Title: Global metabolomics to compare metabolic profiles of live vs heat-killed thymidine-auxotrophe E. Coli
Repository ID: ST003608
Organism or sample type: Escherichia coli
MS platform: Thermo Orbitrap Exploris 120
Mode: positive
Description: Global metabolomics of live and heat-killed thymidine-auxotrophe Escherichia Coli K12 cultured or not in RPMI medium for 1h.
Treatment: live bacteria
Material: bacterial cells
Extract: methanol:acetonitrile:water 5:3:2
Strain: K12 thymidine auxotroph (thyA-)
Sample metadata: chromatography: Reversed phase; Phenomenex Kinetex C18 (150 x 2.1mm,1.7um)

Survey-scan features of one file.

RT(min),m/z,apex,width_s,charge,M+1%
4.06,214.004,7.9e4,11,-,-
4.06,174.957,7.5e4,4,-,-
4.06,88.076,6.7e4,11,-,-
4.06,226.012,6.2e4,4,-,-
4.06,96.011,5.3e4,2,-,-
4.06,292.868,4.5e4,2,-,-
4.06,143.963,4.2e4,5,-,-
4.06,185.154,4.1e4,6,-,-
4.06,154.986,9.2e4,4,-,-
4.06,196.994,7.6e4,6,-,-
4.06,78.501,6.6e4,2,-,-
4.06,172.991,5.5e4,4,-,-
4.06,158.154,4.9e4,3,-,-
4.06,175.977,4.7e4,6,-,-
4.06,155.003,1.9e5,13,-,-
4.06,69.495,6.5e4,4,-,-
4.06,811.306,5.7e4,4,-,-
4.06,307.900,4.7e4,4,-,-
4.07,89.011,1.2e5,2,-,-
4.07,182.990,7.6e4,6,-,-
4.07,426.798,6.0e4,4,-,-
4.07,135.970,5.7e4,5,-,-
4.07,190.967,5.5e4,4,-,-
4.07,381.800,4.7e4,4,-,-
4.07,288.919,4.6e4,12,-,-
4.07,264.873,4.6e4,4,-,-
4.07,183.022,3.2e4,2,-,-
4.07,121.023,5.8e4,4,-,-
4.07,126.956,5.5e4,6,-,-
4.07,170.985,5.2e4,8,-,-
4.07,472.804,4.6e4,2,-,-
4.07,157.994,4.3e4,2,-,-
4.07,154.486,4.1e4,2,-,-
4.08,116.524,2.7e5,7,-,-
4.08,213.983,8.0e4,6,-,-
4.08,117.026,6.3e4,3,-,-
4.08,102.509,5.7e4,8,-,-
4.08,312.943,5.3e4,5,-,-
4.08,137.964,4.7e4,3,-,-
4.08,105.520,1.4e5,7,-,-
